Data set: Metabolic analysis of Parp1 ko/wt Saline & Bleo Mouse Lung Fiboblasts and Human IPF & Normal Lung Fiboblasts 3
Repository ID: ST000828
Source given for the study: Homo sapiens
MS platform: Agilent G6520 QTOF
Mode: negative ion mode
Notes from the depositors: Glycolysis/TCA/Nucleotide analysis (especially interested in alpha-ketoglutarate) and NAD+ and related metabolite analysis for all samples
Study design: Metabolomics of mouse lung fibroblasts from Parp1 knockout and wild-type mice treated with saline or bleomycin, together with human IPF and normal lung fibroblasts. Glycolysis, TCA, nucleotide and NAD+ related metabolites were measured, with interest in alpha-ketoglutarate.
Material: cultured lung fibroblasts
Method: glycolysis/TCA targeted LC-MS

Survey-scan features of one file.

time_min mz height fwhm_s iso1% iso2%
25.26 487.285 5.1e2 6 - -
25.27 1008.002 6.3e2 20 - -
25.29 171.137 7.2e2 28 - -
25.32 116.969 9.1e2 10 - -
25.32 1080.009 6.7e2 42 - -
25.32 195.033 6.5e2 15 - -
25.32 176.983 6.1e2 17 - -
25.32 1177.235 5.3e2 29 - -
25.32 227.201 5.2e2 35 - -
25.32 121.034 5.2e2 7 - -
25.37 176.042 8.6e2 9 - -
25.41 259.018 7.4e2 17 - -
25.41 709.939 5.6e2 22 - -
25.42 156.945 1.1e3 51 - -
25.42 1010.024 7.1e2 46 - -
25.42 856.980 6.9e2 34 - -
25.42 989.009 5.7e2 18 - -
25.42 129.091 5.0e2 16 - -
25.44 335.905 9.5e2 9 - -
25.44 143.106 6.5e2 31 - -
25.46 310.900 8.6e2 44 - -
25.46 313.905 8.1e2 38 - -
25.46 116.972 7.8e2 4 - -
25.46 241.215 7.5e2 57 - -
25.46 337.902 7.4e2 9 - -
25.46 372.969 5.6e2 32 - -
25.47 882.023 6.7e2 76 - -
25.47 487.290 5.6e2 19 - -
25.47 364.886 5.1e2 57 - -
25.49 984.001 1.2e3 35 - -
25.49 329.922 6.7e2 50 - -
25.51 116.968 8.2e2 16 - -
25.52 909.058 5.6e2 36 - -
25.54 209.066 5.2e2 19 - -
25.56 171.100 8.3e2 12 - -
25.57 978.977 7.0e2 128 - -
25.57 396.857 6.2e2 8 - -
25.57 581.956 5.5e2 50 - -
25.61 310.900 8.1e2 35 - -
25.64 338.895 6.8e2 19 - -
25.64 287.909 5.5e2 11 - -
25.67 259.021 6.0e2 12 - -
25.72 313.909 7.5e2 52 - -
25.72 196.902 5.9e2 10 - -
25.74 256.235 9.5e2 5 - -
25.76 186.970 5.2e2 12 - -
25.79 1063.020 9.2e2 153 - -
25.79 248.972 9.2e2 32 - -
25.79 260.918 8.2e2 69 - -
25.79 259.020 7.2e2 7 - -
25.79 223.019 6.4e2 21 - -
25.79 214.916 6.3e2 14 - -
25.79 1080.004 5.4e2 15 - -
25.81 959.983 1.0e3 46 - -
25.81 305.023 5.2e2 10 - -
25.82 337.896 8.4e2 55 - -
25.84 209.931 1.0e3 9 - -
25.84 372.968 5.3e2 37 - -
25.86 306.075 1.0e3 94 - -
25.86 116.972 6.2e2 8 - -
25.89 272.883 5.7e2 31 - -
25.91 256.237 8.7e2 13 - -
25.91 958.243 6.1e2 9 - -
25.91 177.037 5.9e2 8 - -
25.92 157.121 9.1e2 21 - -
25.94 191.019 1.2e3 24 - -
25.94 909.050 4.9e2 30 - -
25.96 208.071 9.6e2 58 - -
25.96 1008.002 5.8e2 37 - -
25.96 257.819 5.5e2 17 - -
25.97 94.981 5.9e2 13 - -
25.99 276.929 9.3e2 48 - -
25.99 311.910 8.7e2 25 - -
25.99 214.913 7.0e2 23 - -
25.99 272.886 5.5e2 13 - -
26.02 186.970 5.6e2 9 - -
26.07 256.234 1.1e3 14 - -
26.09 284.267 8.1e2 48 - -
26.11 984.008 1.1e3 27 - -
26.11 287.913 5.9e2 37 - -
26.11 338.897 5.9e2 32 - -
26.11 709.937 5.3e2 11 - -
26.14 248.969 6.5e2 8 - -
26.14 259.016 6.4e2 11 - -
26.14 152.939 5.1e2 8 - -
26.16 156.944 1.1e3 40 - -
26.16 1010.024 9.0e2 33 - -
26.16 263.053 6.8e2 26 - -
26.16 281.245 6.6e2 7 - -
26.16 1007.989 6.5e2 10 - -
26.16 176.981 5.7e2 31 - -
26.17 194.907 1.0e3 28 - -
26.17 227.200 7.2e2 9 - -
26.19 248.039 7.3e2 10 - -
26.19 1177.237 5.0e2 67 - -
26.22 176.985 5.3e2 14 - -
26.24 331.916 8.8e2 23 - -
26.24 171.099 5.6e2 16 - -
26.24 177.043 5.4e2 13 - -
26.26 882.025 6.5e2 47 - -
26.27 128.035 9.5e2 60 - -
26.27 276.934 8.6e2 24 - -
26.27 311.910 8.3e2 28 - -
26.27 581.951 5.2e2 17 - -
26.27 94.980 5.1e2 16 - -
26.29 233.923 1.0e3 39 - -
26.29 248.044 9.1e2 21 - -
26.29 193.054 9.1e2 23 - -
26.29 310.903 6.3e2 12 - -
26.31 116.968 1.0e3 44 - -
26.31 143.107 6.6e2 40 - -
26.31 272.880 6.0e2 12 - -
26.32 984.007 1.1e3 16 - -
26.36 335.901 6.2e2 15 - -
26.37 214.912 7.2e2 9 - -
26.37 487.288 5.2e2 5 - -
26.37 171.133 5.1e2 15 - -
26.39 263.050 8.5e2 11 - -
26.39 257.815 5.8e2 18 - -
26.39 241.216 5.1e2 9 - -
26.41 211.929 5.8e2 13 - -
26.41 581.961 5.1e2 9 - -
26.42 284.265 7.5e2 16 - -
26.42 709.939 5.3e2 26 - -
26.44 983.987 1.2e3 13 - -
26.44 233.922 1.2e3 6 - -
26.44 115.075 8.3e2 5 - -
26.44 310.900 8.0e2 52 - -
26.44 1007.997 5.2e2 16 - -
26.46 256.235 9.3e2 16 - -
26.46 313.905 7.4e2 6 - -
26.46 287.908 5.2e2 10 - -
26.47 260.917 8.9e2 16 - -
26.47 191.020 6.7e2 16 - -
26.49 314.908 8.8e2 18 - -
26.52 173.076 6.3e2 59 - -
26.52 143.107 6.2e2 22 - -
26.54 209.067 6.4e2 43 - -
26.56 337.897 6.0e2 20 - -
26.57 276.928 7.3e2 12 - -
26.61 208.070 8.4e2 27 - -
26.61 489.275 5.3e2 8 - -
26.64 233.923 1.1e3 37 - -
26.66 186.971 6.0e2 32 - -
26.66 856.979 5.1e2 13 - -
26.67 156.945 1.2e3 32 - -
26.69 284.267 1.1e3 16 - -
26.69 233.922 1.0e3 14 - -
26.69 503.277 6.1e2 8 - -
26.71 1080.007 7.4e2 86 - -
26.71 329.920 5.6e2 10 - -
26.71 311.904 5.2e2 13 - -
26.72 156.942 1.2e3 7 - -
26.72 982.302 8.9e2 11 - -
26.72 199.801 6.5e2 9 - -
26.74 234.921 1.1e3 18 - -
26.74 209.932 1.0e3 14 - -
26.74 887.991 5.6e2 15 - -
26.76 255.822 1.2e3 66 - -
26.76 332.914 7.0e2 56 - -
26.76 209.069 5.6e2 6 - -
26.79 197.806 9.7e2 28 - -
26.79 171.137 7.0e2 6 - -
26.79 958.237 6.5e2 9 - -
26.81 305.021 8.8e2 26 - -
26.81 984.010 8.6e2 8 - -
26.81 211.930 5.1e2 17 - -
26.82 1010.025 8.1e2 15 - -
26.82 219.845 7.4e2 48 - -
26.82 194.905 6.9e2 6 - -
26.82 515.284 6.3e2 21 - -
26.82 983.206 6.2e2 9 - -
26.84 257.816 1.0e3 19 - -
26.84 281.248 7.2e2 20 - -
26.84 221.841 6.7e2 22 - -
26.84 173.077 6.3e2 33 - -
26.84 195.809 6.1e2 30 - -
26.84 271.156 6.1e2 11 - -
26.84 339.026 6.0e2 8 - -
26.84 223.019 5.2e2 4 - -
26.86 174.056 6.2e2 17 - -
26.86 253.018 5.9e2 8 - -
26.91 121.031 7.2e2 12 - -
26.91 882.027 6.4e2 14 - -
26.92 208.072 1.1e3 32 - -
26.92 257.820 1.1e3 31 - -
26.92 297.822 5.0e2 9 - -
26.94 115.075 6.5e2 24 - -
26.96 444.238 6.8e2 20 - -
26.97 978.974 7.3e2 27 - -
26.97 488.279 7.1e2 32 - -
26.97 663.353 6.8e2 10 - -
26.99 263.053 9.1e2 33 - -
26.99 208.069 8.7e2 13 - -
26.99 186.973 7.4e2 51 - -
26.99 729.000 5.9e2 26 - -
27.01 515.276 7.0e2 12 - -
27.01 209.067 6.5e2 16 - -
27.01 607.382 5.5e2 46 - -
27.01 416.268 5.3e2 33 - -
